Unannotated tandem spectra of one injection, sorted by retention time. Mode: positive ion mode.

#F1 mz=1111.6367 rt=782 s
922.890/1 1067.928/1 1075.768/1 1109.307/1 1111.636/100

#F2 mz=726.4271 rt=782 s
73.029/3 73.064/3 89.060/2 127.071/2 133.086/2 647.130/2 667.041/2 697.084/2 701.539/2 720.618/2 722.531/2 724.017/2 724.495/2 726.430/100

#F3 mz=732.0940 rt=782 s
89.057/4 133.083/2 240.106/1 691.077/2 711.413/1 711.737/2 717.406/1 723.941/2 726.419/1 726.816/2 728.932/2 729.490/2 730.538/2 732.094/100

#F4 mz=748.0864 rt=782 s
89.060/1 116.159/1 135.090/1 312.196/1 690.026/1 699.369/1 733.396/1 733.432/1 739.094/2 742.678/2 745.286/3 748.085/100

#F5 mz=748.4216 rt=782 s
91.055/1 624.850/1 679.502/2 733.716/1 741.735/1 743.120/2 746.842/2 748.422/100

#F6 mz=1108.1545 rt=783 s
166.090/1 570.247/1 915.953/1 983.455/2 1077.616/1 1099.633/1 1105.073/2 1105.232/3 1108.155/100

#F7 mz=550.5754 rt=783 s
89.059/3 133.088/2 144.073/1 177.112/1 199.126/2 309.185/1 316.859/2 331.194/3 345.881/1 381.963/1 423.987/1 485.260/2 545.329/2 550.575/100

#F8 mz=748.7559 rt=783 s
464.230/1 517.162/1 610.933/2 640.553/2 670.781/2 671.385/1 683.517/1 711.899/1 713.871/2 730.732/2 748.755/100

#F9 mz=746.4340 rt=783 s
144.078/1 563.730/2 726.417/2 726.759/2 735.225/2 739.691/2 740.267/1 743.712/2 744.068/2 744.399/2 744.592/2 744.703/2 744.892/2 746.433/100

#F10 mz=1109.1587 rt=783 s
133.087/1 178.116/1 276.153/1 298.170/1 687.765/2 1064.196/1 1066.616/2 1099.558/1 1100.150/1 1107.513/2 1107.567/2 1109.158/100

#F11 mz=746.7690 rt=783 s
89.059/3 161.115/1 604.828/2 726.436/2 727.087/2 729.545/2 738.172/2 738.439/1 738.844/1 739.387/2 744.518/2 744.981/2 745.155/2 746.768/100

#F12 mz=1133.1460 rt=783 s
1039.900/1 1114.218/1 1127.281/1 1129.713/1 1130.819/1 1131.173/1 1133.146/100

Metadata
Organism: Mus musculus
MS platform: 6545 Q-TOF LC/MS
Study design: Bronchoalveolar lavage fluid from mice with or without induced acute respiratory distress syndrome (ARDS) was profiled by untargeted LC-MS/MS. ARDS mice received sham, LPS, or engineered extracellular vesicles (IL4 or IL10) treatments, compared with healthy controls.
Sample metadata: material: bronchoalveolar lavage fluid; extract: chloroform-methanol-water (1:3:1); treatment: ARDS, engineered EVs (IL4); latitude and longitude as deposited: 40.00 N, 83.02 W; health: ARDS
Data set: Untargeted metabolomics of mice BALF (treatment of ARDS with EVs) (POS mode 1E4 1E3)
